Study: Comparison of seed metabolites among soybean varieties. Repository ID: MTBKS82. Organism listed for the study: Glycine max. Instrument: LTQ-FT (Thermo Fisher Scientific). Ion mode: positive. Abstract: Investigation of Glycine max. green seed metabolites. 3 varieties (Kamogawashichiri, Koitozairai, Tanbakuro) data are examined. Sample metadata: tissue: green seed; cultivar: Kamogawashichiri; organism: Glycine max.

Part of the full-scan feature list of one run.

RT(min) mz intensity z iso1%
0.33 266.234 2.7e3 - -
0.33 1104.709 1.0e3 - -
0.33 1123.776 9.1e2 - -
0.41 1121.736 1.1e3 - -
0.50 377.043 1.9e3 - -
0.50 267.236 9.6e2 - -
0.50 266.236 9.4e2 - -
0.54 266.228 8.9e2 - -
0.59 810.898 1.3e3 - -
0.67 266.233 2.6e3 - -
0.67 1118.773 2.5e3 1 68
0.67 812.425 1.1e3 - -
0.72 1123.702 1.5e3 1 50
0.72 1102.822 1.0e3 - -
0.76 609.267 1.9e3 - -
0.76 1148.764 9.3e2 - -
0.81 773.551 1.8e3 - -
0.85 378.016 1.8e3 - -
0.85 294.264 1.3e3 - -
0.95 376.019 1.7e3 - -
0.95 609.268 1.4e3 - -
0.95 304.641 1.1e3 - -
0.95 773.351 1.1e3 - -
1.04 294.265 8.4e2 - -
1.08 188.017 8.6e2 - -
1.13 377.043 1.1e3 - -
1.17 249.206 1.7e3 - -
1.17 607.265 8.9e2 - -
1.22 198.186 1.2e3 - -
1.22 405.197 9.7e2 - -
1.27 235.181 8.3e3 1 16
1.36 249.207 1.3e3 - -
1.50 378.016 1.3e3 - -
1.89 541.282 8.5e2 - -
2.04 810.395 1.2e3 - -
2.04 381.036 9.1e2 - -
2.19 249.206 1.2e3 - -
2.24 1118.771 1.6e3 - -
2.44 609.267 1.2e3 - -
2.44 378.016 1.2e3 - -
2.44 810.395 1.2e3 - -
2.50 235.180 6.0e3 - -
2.60 376.019 1.0e3 - -
2.60 436.342 9.7e2 - -
2.65 324.207 9.0e2 - -
2.75 380.032 4.8e3 - -
2.80 540.612 1.6e3 3 96
2.80 552.356 8.3e2 - -
2.85 235.182 5.9e3 - -
2.90 376.019 1.2e3 1 25
2.90 266.233 9.1e2 - -
3.01 810.395 1.2e3 2 72
3.21 235.180 6.0e3 - -
3.31 378.016 1.1e3 1 30
3.41 235.181 5.3e3 - -
3.46 1118.773 1.7e3 - -
3.46 376.019 1.1e3 - -
3.57 1119.695 1.2e3 - -
3.67 376.032 9.6e2 - -
3.72 810.396 1.2e3 - -
3.72 436.343 9.9e2 - -
3.77 249.206 9.0e2 - -
3.87 378.016 1.2e3 - -
4.02 469.354 1.5e3 1 47
4.02 376.019 1.1e3 - -
4.12 378.016 1.0e3 - -
4.17 198.185 9.5e2 - -
4.33 551.854 1.8e3 - -
4.33 378.016 1.2e3 - -
4.33 810.395 1.1e3 2 87
4.38 235.180 6.0e3 1 17
4.38 376.019 1.2e3 - -
4.38 381.036 1.1e3 - -
4.43 540.613 1.2e3 - -
4.48 1361.261 1.0e3 - -
4.48 1119.777 8.7e2 - -
4.53 235.182 4.8e3 1 21
4.53 391.285 2.7e3 1 23
4.53 436.343 1.2e3 - -
4.53 324.207 8.6e2 - -
4.81 562.349 2.3e3 - -
4.88 266.016 7.6e3 - -
4.88 265.010 4.3e3 - -
4.88 192.063 3.5e3 - -
4.88 609.268 2.4e3 - -
4.91 267.013 4.4e3 - -
4.91 265.018 3.8e3 - -
4.91 241.999 3.1e3 - -
4.91 265.006 3.0e3 - -
4.91 562.315 2.8e3 - -
4.91 609.228 2.5e3 - -
4.91 197.044 2.3e3 - -
4.91 267.016 1.8e3 - -
4.94 423.955 4.6e3 - -
4.94 265.008 3.6e3 - -
4.94 192.057 2.4e3 - -
4.94 267.008 1.8e3 - -
4.98 425.953 5.3e3 - -
4.98 192.059 2.4e3 - -
4.98 562.359 1.9e3 - -
5.01 197.041 7.9e3 - -
5.01 265.011 5.3e3 - -
5.01 169.046 3.4e3 - -
5.01 810.371 2.2e3 - -
5.07 562.838 7.6e3 2 47
5.11 547.936 2.7e3 - -
5.15 1118.727 4.8e3 1 58
5.15 376.028 1.7e3 - -
5.15 609.308 1.5e3 - -
5.15 626.279 9.0e2 - -
5.19 376.044 1.4e3 - -
5.19 304.634 1.1e3 - -
5.19 378.016 1.1e3 - -
5.24 378.025 1.4e3 - -
5.24 378.021 9.0e2 - -
5.24 810.943 8.6e2 - -
5.29 235.181 5.1e3 1 15
5.29 391.285 1.7e3 - -
5.29 379.038 1.6e3 - -
5.29 1101.784 1.5e3 1 65
5.34 235.177 8.6e2 - -
5.43 287.162 2.8e3 - -
5.47 1139.615 6.1e3 1 72
5.47 1139.695 5.2e3 1 73
5.47 429.241 2.3e3 - -
5.50 796.615 4.8e3 - -
5.54 710.750 5.0e3 - -
5.54 710.703 1.9e3 - -
5.58 206.885 7.3e3 - -
5.58 962.540 6.3e3 - -
5.58 710.676 2.2e3 - -
5.58 206.882 2.0e3 - -
5.58 458.756 2.0e3 - -
5.61 626.693 7.4e3 - -
5.61 794.617 6.7e3 - -
5.61 206.887 5.1e3 - -
5.61 292.845 4.3e3 - -
5.61 168.930 2.5e3 - -
5.61 483.873 2.5e3 - -
5.61 290.854 2.3e3 - -
5.61 208.884 2.1e3 - -
5.65 542.738 2.5e3 - -
5.65 206.888 2.0e3 - -
5.75 1494.514 3.2e3 - -
5.89 810.918 4.7e3 - -
6.00 148.060 5.2e3 - -
6.08 652.231 5.6e3 - -
6.11 1248.753 3.4e3 - -
6.15 504.194 6.5e3 - -
6.15 148.060 6.1e3 - -
6.15 506.209 5.4e3 - -
6.15 417.160 5.0e3 - -
6.15 490.187 2.6e3 - -
6.18 705.185 5.0e3 - -
6.18 490.194 1.6e3 - -
6.23 810.417 5.8e3 - -
6.23 490.160 4.2e3 - -
6.23 324.119 1.8e3 - -
6.23 609.307 1.5e3 - -
6.23 376.026 9.4e2 - -
6.27 1139.654 5.9e3 - -
6.27 380.032 4.0e3 - -
6.27 681.232 3.5e3 - -
6.27 625.276 3.0e3 - -
6.27 609.296 1.5e3 - -
6.31 832.293 8.5e3 - -
6.31 519.198 4.5e3 - -
6.31 1118.725 3.0e3 - -
6.31 475.177 2.9e3 - -
6.31 391.284 1.7e3 - -
6.35 432.171 6.9e3 1 21
6.35 1065.312 3.2e3 - -
6.35 702.300 2.3e3 - -
6.35 360.132 1.8e3 - -
6.35 381.094 1.4e3 - -
6.35 432.179 1.4e3 - -
6.35 1101.614 1.1e3 - -
6.39 446.196 2.4e3 - -
6.39 543.131 2.0e3 - -
6.39 523.187 1.9e3 - -
6.39 723.161 1.8e3 - -
6.39 432.184 1.1e3 - -
6.43 667.230 7.8e3 - -
6.43 685.240 6.9e3 - -
6.43 1027.357 5.7e3 - -
6.43 343.124 4.5e3 - -
6.43 503.209 3.3e3 - -
6.43 363.069 2.5e3 - -
6.43 1101.781 1.1e3 - -
6.46 487.166 7.3e3 - -
6.46 325.117 6.0e3 - -
6.46 381.085 5.8e3 - -
6.46 325.106 5.5e3 - -
6.46 360.155 4.6e3 - -
6.46 325.099 4.1e3 - -
6.46 325.120 4.0e3 - -
6.46 325.108 3.2e3 - -
6.46 325.103 3.2e3 - -
6.46 1369.476 3.2e3 - -
6.46 847.294 3.0e3 - -
6.46 476.198 2.3e3 - -
6.46 649.249 1.7e3 - -
6.46 190.537 1.6e3 - -
6.46 685.208 1.4e3 - -
6.46 343.115 1.2e3 - -
6.50 360.141 4.6e3 - -
6.50 381.069 4.5e3 - -
6.50 361.153 3.7e3 - -
6.50 505.176 3.6e3 - -
6.50 342.139 3.5e3 - -
6.50 381.073 2.1e3 - -
6.50 180.073 1.8e3 - -
6.50 381.059 1.5e3 - -
6.53 458.187 8.0e3 - -
6.53 264.074 3.6e3 - -
6.53 264.066 3.4e3 - -
6.53 264.062 2.3e3 - -
6.53 1028.361 2.0e3 - -
6.53 504.218 1.9e3 - -
6.53 360.163 1.8e3 - -
6.57 504.175 5.8e3 - -
6.57 504.202 5.8e3 - -
6.57 1188.430 5.3e3 - -
6.57 504.211 5.0e3 - -
6.57 264.064 3.0e3 - -
6.57 264.076 2.4e3 - -
6.57 1101.668 1.5e3 - -
6.61 1044.309 1.9e3 - -
6.61 343.126 1.7e3 - -
6.61 702.216 1.3e3 - -
6.65 1044.383 6.8e3 1 37
6.65 522.203 5.7e3 - -
6.65 543.132 2.8e3 - -
6.65 864.320 2.2e3 - -
6.65 702.248 1.5e3 - -
6.65 702.199 1.5e3 - -
6.65 235.177 1.3e3 - -
6.65 609.307 1.1e3 - -
6.65 378.024 1.0e3 - -
6.68 702.233 3.4e3 1 30
6.68 774.289 2.1e3 - -
6.68 723.234 1.6e3 - -
6.68 376.048 1.2e3 - -
6.72 746.330 4.1e3 - -
6.72 360.132 2.0e3 - -
6.72 391.285 1.7e3 - -
6.72 723.125 1.3e3 - -
6.72 351.131 1.1e3 - -
6.72 235.173 8.4e2 - -
6.76 1119.730 2.8e3 - -
6.76 475.178 1.1e3 - -
6.80 1139.655 6.5e3 - -
6.91 321.092 6.2e3 - -
6.91 378.037 3.7e3 - -
6.91 609.267 2.5e3 - -
6.96 322.114 6.0e3 - -
7.00 322.093 6.6e3 - -
7.00 1140.659 5.2e3 - -
7.04 420.186 2.3e3 - -
7.08 235.181 5.1e3 - -
7.08 230.990 3.7e3 - -
7.08 646.267 3.5e3 - -
7.08 360.144 1.6e3 - -
7.08 304.160 9.2e2 - -
7.11 304.154 4.6e3 1 26
7.11 361.154 1.8e3 - -
7.11 380.038 9.9e2 - -
7.15 304.144 3.0e3 - -
7.15 437.972 1.2e3 - -
7.19 230.992 1.8e3 - -
7.22 230.990 6.3e3 - -
7.22 402.088 3.9e3 - -
7.22 423.017 3.0e3 - -
7.22 1101.823 8.4e2 - -
7.26 1101.744 2.0e3 1 61
7.26 407.031 1.4e3 - -
7.26 786.142 1.2e3 - -
7.26 230.994 1.0e3 - -
7.30 360.159 1.7e3 - -
7.30 1101.536 1.0e3 - -
7.34 552.178 5.8e3 1 18
7.34 210.061 3.4e3 - -
7.34 599.058 2.3e3 - -
7.34 378.016 1.1e3 - -
7.34 381.090 1.1e3 - -
7.34 381.074 1.0e3 - -
7.39 906.429 2.7e3 2 83
7.39 360.155 2.3e3 - -
7.39 1102.619 1.3e3 - -
7.39 894.297 1.2e3 - -
7.39 382.083 1.2e3 - -
7.39 377.041 1.2e3 - -
7.39 304.634 1.1e3 - -
7.43 702.266 3.7e3 1 38
7.43 573.106 2.4e3 - -
7.43 360.141 2.4e3 - -
7.43 360.132 1.3e3 - -
7.43 981.475 1.2e3 2 106
7.47 380.032 5.8e3 - -
7.47 609.229 1.0e3 - -
7.47 1102.541 8.5e2 - -
7.47 249.206 8.5e2 - -
7.52 235.173 1.0e3 - -
7.52 376.032 1.0e3 - -
7.52 304.641 8.2e2 - -
7.61 235.180 6.2e3 1 14
7.61 475.178 8.3e2 - -
7.65 723.196 1.4e3 - -
7.75 235.182 4.5e3 - -
7.75 551.352 1.4e3 - -
7.75 378.016 1.2e3 - -
7.75 1119.780 8.5e2 - -
7.75 378.029 8.3e2 - -
7.80 810.896 1.1e3 - -
7.80 1104.709 8.8e2 - -
7.84 1140.617 9.7e2 - -
7.89 379.039 1.8e3 - -
7.89 1119.696 1.0e3 - -
7.99 235.176 1.2e3 - -
8.03 609.267 1.4e3 - -
8.28 235.181 5.1e3 1 19
8.28 1139.700 8.8e2 - -
8.33 1141.660 1.8e3 - -
8.33 551.853 1.2e3 - -
8.33 381.036 1.0e3 - -
8.33 324.207 1.0e3 - -
8.43 249.206 8.3e2 - -
8.53 376.019 1.0e3 - -
8.67 611.287 8.9e2 - -
8.72 810.441 1.8e3 - -
8.72 524.198 1.4e3 - -
8.87 378.016 1.1e3 - -
8.87 906.930 9.8e2 - -
8.87 811.444 8.5e2 - -
9.02 611.287 9.1e2 - -
9.02 1119.778 8.4e2 1 40
9.07 381.036 1.0e3 - -
9.22 376.019 1.0e3 1 37
9.22 812.422 8.6e2 - -
9.27 1139.614 1.1e3 - -
9.32 1139.654 6.1e3 1 74
9.32 235.181 4.0e3 - -
9.32 551.854 1.5e3 - -
9.32 540.612 1.2e3 - -
9.37 378.016 9.9e2 - -
9.37 810.851 8.3e2 2 63
9.47 810.371 2.1e3 - -
9.52 469.354 1.1e3 - -
9.52 810.896 8.8e2 - -
9.57 235.181 5.2e3 1 17
9.62 551.352 2.4e3 - -
9.67 540.947 1.1e3 3 60
9.67 376.019 1.0e3 - -
9.72 810.395 1.1e3 - -
9.72 1123.678 9.3e2 1 59
9.72 1140.703 8.8e2 - -
9.77 1118.772 1.1e3 - -
9.87 811.465 8.3e2 - -
9.91 906.430 2.5e3 2 108
10.20 811.921 1.8e3 - -
10.20 266.232 8.5e2 - -
10.30 235.182 4.1e3 1 14
10.30 540.949 9.9e2 - -
10.35 376.019 1.1e3 - -
10.35 378.016 1.0e3 - -
10.35 552.355 8.0e2 - -
10.50 551.854 1.4e3 - -
10.60 810.395 1.2e3 1 49
10.65 324.207 9.8e2 - -
10.85 376.019 1.1e3 - -
11.10 1139.702 8.5e2 1 71
11.18 322.100 6.3e3 - -
11.18 322.111 5.5e3 1 16
11.18 643.207 4.7e3 - -
11.18 1140.658 3.8e3 - -
11.18 161.052 1.5e3 - -
11.18 323.114 1.0e3 - -
11.22 322.102 3.5e3 1 31
11.22 322.117 1.8e3 - -
11.22 664.224 1.5e3 - -
11.31 378.016 1.2e3 - -
11.35 235.181 4.9e3 - -
11.35 304.641 8.6e2 - -
11.40 811.923 1.8e3 - -
11.40 377.041 8.9e2 - -
11.45 641.191 1.1e3 - -
11.49 810.828 9.9e2 2 57
11.54 376.019 1.2e3 - -
11.58 1232.793 1.7e3 1 71
11.58 646.266 1.7e3 - -
11.58 522.380 1.3e3 - -
11.58 304.136 1.0e3 - -
11.62 304.154 8.6e3 1 32
11.62 304.144 5.8e3 - -
11.62 304.157 5.5e3 - -
11.62 666.133 2.6e3 - -
11.62 173.128 2.1e3 - -
11.62 1102.787 1.1e3 - -
11.62 607.268 8.6e2 - -
11.66 474.219 3.5e3 - -
